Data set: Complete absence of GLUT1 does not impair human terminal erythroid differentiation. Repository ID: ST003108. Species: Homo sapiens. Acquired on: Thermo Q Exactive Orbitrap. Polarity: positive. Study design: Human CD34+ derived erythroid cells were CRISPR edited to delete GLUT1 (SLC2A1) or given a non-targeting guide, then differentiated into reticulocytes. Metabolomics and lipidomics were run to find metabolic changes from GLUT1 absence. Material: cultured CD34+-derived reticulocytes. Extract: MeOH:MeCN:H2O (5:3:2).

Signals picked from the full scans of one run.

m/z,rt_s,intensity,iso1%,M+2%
106.951,36,6.1e6,-,-
158.964,36,5.9e6,-,-
189.160,36,5.8e6,11,-
174.938,36,4.7e6,2,8
190.912,36,4.0e6,-,-
394.874,36,3.9e6,5,14
462.861,36,3.7e6,7,14
378.900,36,3.5e6,5,8
446.887,36,3.2e6,6,6
478.835,36,2.5e6,7,23
410.847,36,2.3e6,6,19
326.886,36,1.9e6,4,14
530.848,36,1.8e6,8,14
206.886,36,1.7e6,-,-
514.875,36,1.6e6,8,-
598.836,36,1.5e6,8,14
310.912,36,1.5e6,-,-
546.822,36,1.4e6,-,-
342.860,36,1.2e6,-,-
614.810,36,1.2e6,8,24
290.847,36,1.0e6,-,-
494.809,36,1.0e6,-,-
682.797,36,9.8e5,15,27
630.783,36,6.6e5,-,-
766.758,36,6.4e5,-,-
562.796,36,6.0e5,-,-
698.771,36,6.0e5,-,-
192.910,36,5.7e5,-,-
834.745,36,5.3e5,-,-
108.949,36,4.9e5,-,-
208.884,36,3.7e5,-,-
706.967,36,3.4e5,-,-
782.732,36,3.2e5,-,-
435.018,36,2.6e6,12,-
450.992,36,2.2e6,-,-
419.044,36,1.7e6,-,-
271.952,36,1.3e6,-,-
503.005,36,1.2e6,-,-
518.980,36,1.0e6,-,-
287.925,36,8.9e5,-,-
570.993,36,8.6e5,-,-
586.967,36,8.2e5,-,-
246.181,36,8.1e5,-,-
654.954,36,7.1e5,-,-
487.032,36,6.9e5,-,-
638.980,36,6.7e5,-,-
284.137,36,6.6e5,-,-
255.978,36,5.8e5,-,-
670.928,36,5.0e5,-,-
555.019,36,4.8e5,-,-
602.941,36,4.0e5,-,-
722.941,36,3.4e5,-,-
315.017,36,2.5e7,8,17
367.031,36,5.2e6,9,10
351.057,36,3.9e6,10,-
383.005,36,3.7e6,-,-
248.870,36,2.9e6,-,-
232.896,36,2.3e6,-,-
135.977,36,1.3e6,-,-
120.003,36,1.2e6,-,-
398.978,36,1.1e6,-,-
151.951,36,1.1e6,-,-
216.923,36,9.7e5,-,-
234.894,36,8.9e5,-,-
591.072,36,8.3e5,-,-
385.002,36,6.7e5,-,-
150.014,36,3.3e5,-,-
177.025,36,3.3e5,-,-
165.988,36,3.2e5,-,-
261.088,37,7.6e7,8,4
299.043,37,6.5e7,9,9
283.069,37,3.1e7,9,4
112.896,37,8.1e6,-,-
559.124,37,4.3e6,22,13
207.014,37,4.2e6,5,7
191.040,37,3.5e6,6,-
543.150,37,2.9e6,19,-
280.092,37,2.5e6,-,-
575.098,37,2.2e6,20,22
114.893,37,2.2e6,-,-
296.066,37,1.8e6,-,-
222.988,37,1.2e6,-,-
617.082,37,8.4e5,-,-
134.019,37,6.5e5,-,-
803.230,37,5.5e5,-,-
206.055,37,5.4e5,-,-
601.108,37,5.2e5,-,-
633.056,37,5.0e5,-,-
149.993,37,4.7e5,-,-
265.111,37,4.4e5,-,-
116.891,37,4.0e5,-,-
222.029,37,3.7e5,-,-
781.248,37,3.7e5,-,-
635.053,37,3.5e5,-,-
287.244,37,3.4e5,-,-
192.999,37,3.3e5,-,-
239.106,37,1.6e8,9,4
277.061,37,1.1e8,8,9
477.204,37,1.5e7,18,8
90.056,37,1.1e7,4,-
499.186,37,1.1e7,17,6
169.058,37,7.3e6,7,-
515.160,37,7.0e6,19,15
521.168,37,3.0e6,18,7
357.002,37,2.7e6,11,38
76.040,37,2.6e6,-,-
737.284,37,2.3e6,36,-
537.142,37,2.0e6,21,16
385.174,37,1.8e6,13,-
341.028,37,1.6e6,9,41
372.976,37,1.4e6,9,62
152.032,37,1.1e6,-,-
98.919,37,1.1e6,-,-
240.104,37,1.1e6,-,-
407.156,37,8.5e5,-,-
106.050,37,7.6e5,-,-
225.034,37,6.1e5,-,-
293.056,37,5.5e5,-,-
451.120,37,5.2e5,-,-
759.266,37,5.2e5,-,-
467.094,37,4.7e5,-,-
179.128,37,4.4e5,-,-
429.139,37,3.9e5,-,-
281.055,37,3.7e5,-,-
400.983,37,3.6e5,-,-
675.040,37,3.5e5,-,-
357.249,37,3.3e5,-,-
775.240,37,3.2e5,-,-
194.102,37,3.2e5,-,-
203.052,37,6.2e7,7,1
104.107,37,4.5e7,5,-
130.050,37,2.4e7,6,-
147.076,37,1.9e7,6,1
219.026,37,1.5e7,6,6
185.032,37,8.2e6,5,7
148.060,37,4.6e6,6,-
96.922,37,3.5e6,-,-
80.949,37,2.3e6,-,-
184.073,37,2.1e6,-,-
120.066,37,2.0e6,-,-
84.045,37,1.9e6,-,-
150.112,37,1.7e6,10,-
134.045,37,1.7e6,-,-
151.048,37,1.6e6,5,-
258.110,37,1.5e6,-,-
441.151,37,1.5e6,13,-
414.960,37,1.2e6,-,-
102.055,37,1.0e6,-,-
430.934,37,9.1e5,-,-
205.068,37,8.5e5,-,-
255.101,37,8.0e5,-,-
432.932,37,7.8e5,-,-
416.957,37,7.6e5,-,-
170.854,37,7.5e5,-,-
87.081,37,5.9e5,-,-
365.105,37,5.9e5,-,-
212.839,37,5.7e5,-,-
192.024,37,5.6e5,-,-
101.071,37,5.5e5,-,-
88.040,37,5.5e5,-,-
207.998,37,5.4e5,-,-
398.987,37,5.3e5,-,-
463.133,37,5.2e5,-,-
155.043,37,5.1e5,-,-
377.005,37,4.9e5,-,-
170.042,37,4.8e5,-,-
490.890,37,4.7e5,-,-
133.061,37,4.7e5,-,-
164.128,37,4.5e5,-,-
178.009,37,4.5e5,-,-
392.978,37,4.4e5,-,-
474.916,37,4.3e5,-,-
74.061,37,4.2e5,-,-
472.919,37,4.2e5,-,-
488.893,37,4.2e5,-,-
229.980,37,3.8e5,-,-
394.976,37,3.7e5,-,-
164.029,37,3.7e5,-,-
156.027,37,3.6e5,-,-
193.982,37,3.6e5,-,-
171.016,37,3.6e5,-,-
228.813,37,3.5e5,-,-
272.794,37,3.2e5,-,-
349.121,37,3.2e5,-,-
167.022,37,3.2e5,-,-
162.112,38,1.8e7,7,-
370.175,38,3.8e6,13,4
383.115,38,2.4e6,17,-
206.152,38,1.7e6,21,-
242.642,38,9.5e5,-,-
484.276,38,7.8e5,22,-
82.946,38,7.3e5,-,-
214.836,38,5.4e5,-,-
191.102,38,4.9e5,-,-
172.851,38,4.6e5,-,-
381.079,38,4.6e5,-,-
419.002,38,4.4e5,-,-
230.810,38,3.7e5,-,-
288.768,38,3.7e5,-,-
154.880,38,3.4e5,-,-
132.077,38,1.0e8,4,-
118.087,38,6.0e6,4,-
129.066,38,5.7e6,5,-
170.033,38,2.0e6,-,-
133.074,38,1.1e6,-,-
154.059,38,8.7e5,-,-
114.066,38,8.6e5,-,-
136.048,38,8.2e5,-,-
83.061,38,3.8e5,-,-
146.117,38,2.2e7,8,-
116.071,38,1.5e7,6,-
70.066,38,1.2e6,-,-
664.115,38,8.7e5,23,-
123.056,38,6.8e5,-,-
351.068,38,4.1e5,-,-
686.097,38,3.5e5,24,-
332.561,39,1.2e6,-,-
244.079,39,1.1e6,-,-
348.070,39,1.0e6,-,-
180.904,39,8.4e5,-,-
87.081,39,8.1e5,-,-
260.053,39,7.5e5,-,-
196.878,39,6.7e5,-,-
354.169,39,5.5e5,-,-
205.119,39,4.5e5,-,-
97.029,39,4.4e5,-,-
195.003,39,3.4e5,-,-
144.102,39,7.7e5,-,-
159.063,39,8.7e5,-,-
85.029,39,8.5e5,-,-
134.027,39,4.4e5,-,-
202.180,39,6.5e7,12,-
204.123,39,5.2e7,10,1
308.091,39,3.9e7,11,5
330.073,39,8.8e6,11,4
346.047,39,6.2e6,11,10
192.159,39,4.8e6,10,-
307.083,39,2.2e6,28,-
366.133,39,1.9e6,17,-
102.128,39,1.8e6,7,-
179.048,39,1.4e6,-,-
352.055,39,1.4e6,9,4
546.189,39,1.1e6,23,11
396.143,39,1.0e6,17,-
160.133,39,9.2e5,-,-
243.183,39,8.0e5,30,-
390.010,39,7.4e5,15,10
568.171,39,6.7e5,23,-
182.081,39,6.3e5,-,-
222.085,39,5.8e5,-,-
102.092,39,5.4e5,-,-
183.076,39,5.3e5,-,-
374.037,39,5.3e5,-,-
145.050,39,5.0e5,-,-
256.850,39,4.6e5,42,-
274.092,39,4.4e5,-,-
158.154,39,4.2e5,-,-
72.082,39,4.1e5,-,-
384.002,39,4.0e5,-,-
405.984,39,3.8e5,-,-
613.159,39,3.7e5,-,-
338.101,39,3.7e5,-,-
388.114,39,3.6e5,-,-
485.358,39,3.6e5,23,-
233.059,39,3.6e5,-,-
439.329,39,3.5e5,-,-
314.084,39,3.3e5,-,-
320.091,39,3.3e5,-,-
241.154,40,1.2e7,13,-
246.206,40,8.2e6,14,-
229.155,40,7.6e6,12,-
218.139,40,2.9e6,11,-
112.112,40,2.3e6,9,-
368.029,40,1.5e6,10,10
380.148,40,9.7e5,-,-
238.059,40,5.3e5,-,-
293.190,40,3.6e5,-,-
98.985,40,5.6e6,-,-
158.922,40,4.9e5,-,-
142.948,42,6.6e5,-,-
164.930,43,4.6e5,-,-
173.078,43,3.2e5,8,-
212.043,43,9.6e5,-,-
307.083,47,1.6e6,22,-
179.048,47,5.1e5,6,5
396.143,47,3.9e5,15,-
613.159,47,3.6e5,23,-
202.180,48,8.8e6,12,-
131.930,48,3.4e5,-,-
215.016,49,4.2e5,7,-
360.032,49,5.8e5,13,8
424.101,49,4.2e5,17,4
241.154,51,1.4e6,14,-
182.081,51,3.4e5,10,-
141.113,53,3.5e6,6,-
132.102,53,7.1e5,6,-
86.097,53,4.2e5,-,-
366.133,54,1.2e6,19,4
322.076,54,7.6e6,-,-
344.058,54,1.7e6,13,3
286.055,54,4.5e5,13,-
304.066,59,1.3e6,12,-
323.080,59,9.3e5,18,-
276.071,59,4.1e5,-,-
218.138,60,1.3e6,10,-
113.964,63,1.1e6,-,-
246.206,64,8.9e5,-,-
87.005,70,3.3e5,-,-
141.959,74,9.3e5,4,-
380.148,77,9.0e5,16,4
166.086,81,3.3e5,10,-
139.982,91,3.2e5,-,-
158.961,98,6.2e5,-,-
322.077,98,2.3e6,13,2
195.123,98,8.5e5,9,-
217.105,98,4.6e5,9,-
344.058,98,4.5e5,-,-
304.066,98,4.1e5,13,-
220.118,98,1.2e6,10,-
194.118,98,3.7e5,-,-
243.183,99,1.8e6,31,-
256.850,100,8.0e5,43,-
384.772,100,5.2e5,47,-
302.196,100,1.7e6,17,-
828.088,100,9.0e5,79,-
827.921,100,6.5e5,145,-
710.077,100,4.8e5,-,-
709.934,100,4.6e5,-,-
318.166,100,4.5e5,15,-
232.154,100,3.9e5,-,-
710.220,100,3.9e5,-,-
709.791,100,3.4e5,-,-
203.223,101,4.4e6,11,1
293.191,101,1.6e6,30,-
279.686,101,1.0e6,32,-
394.164,101,9.7e5,-,-
129.139,101,9.4e5,7,-
85.089,101,6.9e5,-,-
112.112,101,6.2e5,9,-
93.603,101,4.7e5,-,-
585.374,101,4.3e5,32,-
271.178,101,3.2e5,-,-
239.149,101,1.5e7,11,1
261.131,101,2.8e6,11,-
256.175,101,1.6e6,-,-
284.206,101,1.5e6,-,-
294.861,101,1.5e6,53,-
133.086,101,8.8e5,-,-
146.165,101,5.1e5,7,-
247.129,101,4.2e5,-,-
441.788,101,3.8e5,63,-
177.112,101,3.2e5,-,-
188.070,102,4.2e6,-,-
205.097,102,2.1e6,12,-
113.964,102,1.5e6,-,-
261.144,102,6.9e5,-,-
283.175,102,3.8e6,13,-
300.201,102,3.4e6,13,-
314.181,102,8.1e5,-,-
305.157,102,6.5e5,-,-
297.154,102,5.7e5,-,-
344.228,102,2.0e6,15,-
327.201,102,7.8e5,-,-
779.609,102,6.8e5,-,-
779.519,102,6.2e5,-,-
714.726,102,5.5e5,-,-
779.701,102,5.4e5,-,-
714.643,102,5.4e5,-,-
779.792,102,4.7e5,-,-
714.559,102,3.9e5,72,-
388.254,103,1.2e6,17,-
246.170,103,9.5e5,-,-
115.076,103,9.1e5,7,-
130.159,103,1.6e6,9,-
476.306,103,1.4e6,22,-
432.280,103,1.0e6,-,-
520.333,104,1.1e6,24,-
564.359,104,9.7e5,27,-
114.092,104,5.4e5,-,-
166.050,104,3.4e5,-,-
241.204,104,1.9e6,33,-
608.385,104,5.5e5,28,-
326.709,104,5.2e5,-,-
318.196,104,4.2e5,-,-
379.249,104,6.8e5,36,-
348.722,104,6.8e5,32,-
436.211,104,6.2e5,-,-
370.736,104,6.1e5,33,-
361.139,104,5.6e5,-,-
357.236,104,5.5e5,32,-
340.209,104,4.3e5,-,-
392.748,104,3.4e5,42,-
362.222,104,3.3e5,-,-
260.186,105,1.0e6,-,-
401.262,105,4.5e5,-,-
170.118,105,3.2e5,-,-
210.110,105,3.2e5,-,-
98.513,105,1.6e6,-,-
113.096,105,1.2e6,-,-
201.160,106,3.2e5,-,-
